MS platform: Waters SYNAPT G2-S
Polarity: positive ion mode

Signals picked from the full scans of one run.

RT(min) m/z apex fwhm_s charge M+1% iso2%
0.13 814.187 3.8e2 6 - - -
0.13 655.177 6.5e2 2 - - -
0.14 850.670 3.9e2 3 - - -
0.16 157.070 3.9e2 3 - - -
0.18 848.671 4.3e2 3 - - -
0.18 295.095 4.3e2 3 - - -
0.19 668.188 4.3e2 3 - - -
0.19 946.703 4.0e2 3 - - -
0.19 824.673 3.9e2 3 - - -
0.19 810.650 4.0e2 1 - - -
0.19 145.072 3.8e2 8 - - -
0.19 244.095 6.3e2 4 - - -
0.19 490.367 3.8e2 1 - - -
0.20 147.146 4.5e2 1 - - -
0.21 665.498 4.2e2 4 - - -
0.21 251.049 4.5e2 3 - - -
0.30 297.116 6.2e2 9 - - -
0.30 241.212 3.8e2 8 - - -
0.31 381.097 5.9e2 13 - - -
0.32 665.494 5.9e2 2 - - -
0.33 161.045 5.8e2 2 - - -
0.33 117.992 4.1e2 8 - - -
0.33 848.661 4.1e2 11 - - -
0.34 659.129 4.3e2 3 - - -
0.35 233.059 7.4e2 4 - - -
0.35 666.506 4.0e2 3 - - -
0.35 808.648 3.9e2 3 - - -
0.36 551.565 5.2e2 8 - - -
0.36 301.252 6.3e2 5 - - -
0.36 456.144 4.9e2 2 - - -
0.37 351.073 4.3e2 9 - - -
0.37 824.667 4.4e2 4 - - -
0.37 322.143 7.0e2 15 - - -
0.37 467.265 5.0e2 18 - - -
0.38 251.047 5.2e2 7 - - -
0.41 132.003 7.6e2 5 - - -
0.41 431.252 4.8e2 5 - - -
0.45 796.649 3.9e2 8 1 51 -
0.45 848.667 4.1e2 9 - - -
0.46 136.001 5.9e2 4 - - -
0.46 265.021 3.9e2 9 - - -
0.46 488.239 4.9e2 13 - - -
0.46 117.990 4.8e2 4 - - -
0.46 337.215 4.2e2 16 - - -
0.47 309.064 3.8e2 1 - - -
0.50 118.987 3.8e2 16 - - -
0.51 377.179 5.0e2 4 - - -
0.51 824.673 4.4e2 10 - - -
0.51 850.678 5.1e2 6 - - -
0.51 836.667 4.5e2 8 - - -
0.51 265.023 3.8e2 5 - - -
0.53 431.248 4.9e2 13 - - -
0.54 866.219 6.4e2 9 - - -
0.54 136.002 4.9e2 4 - - -
0.55 161.036 6.9e2 2 - - -
0.55 231.082 5.3e2 5 - - -
0.55 444.124 4.4e2 14 - - -
0.55 127.009 4.3e2 15 - - -
0.55 151.102 4.4e2 5 - - -
0.55 192.056 4.0e2 17 - - -
0.58 808.632 4.9e2 4 - - -
0.58 448.259 4.6e2 5 - - -
0.62 194.958 7.1e2 7 - - -
0.62 413.240 5.8e2 8 - - -
0.62 142.024 5.1e2 6 - - -
0.62 488.240 4.9e2 7 - - -
0.62 902.707 4.6e2 5 - - -
0.62 132.008 4.2e2 7 - - -
0.63 161.037 7.3e2 13 - - -
0.63 338.060 5.7e2 4 - - -
0.63 238.001 4.5e2 3 - - -
0.63 876.691 4.2e2 3 - - -
0.63 347.142 3.8e2 27 - - -
0.63 203.058 4.3e2 9 - - -
0.65 126.092 6.0e2 3 - - -
0.66 180.980 5.3e2 4 - - -
0.66 850.678 3.9e2 9 - - -
0.67 655.175 4.6e2 3 - - -
0.67 237.040 6.3e2 3 - - -
0.67 796.638 4.6e2 11 1 61 -
0.67 877.695 3.8e2 3 - - -
0.67 293.019 4.3e2 8 - - -
0.68 656.168 4.9e2 2 - - -
0.68 551.561 3.9e2 3 - - -
0.68 338.060 5.1e2 14 - - -
0.68 138.938 4.7e2 15 - - -
0.69 281.122 6.6e2 9 - - -
0.69 381.099 4.0e2 10 - - -
0.69 244.095 5.0e2 3 - - -
0.70 836.664 4.6e2 12 - - -
0.70 124.076 6.7e2 4 - - -
0.71 822.654 6.1e2 10 - - -
0.71 353.071 6.0e2 10 - - -
0.71 241.209 4.6e2 11 - - -
0.73 136.995 5.9e2 10 - - -
0.73 820.632 5.0e2 6 - - -
0.77 275.014 4.6e2 7 - - -
0.79 237.041 7.5e2 4 - - -
0.82 794.622 5.2e2 9 - - -
0.82 820.639 4.7e2 8 - - -
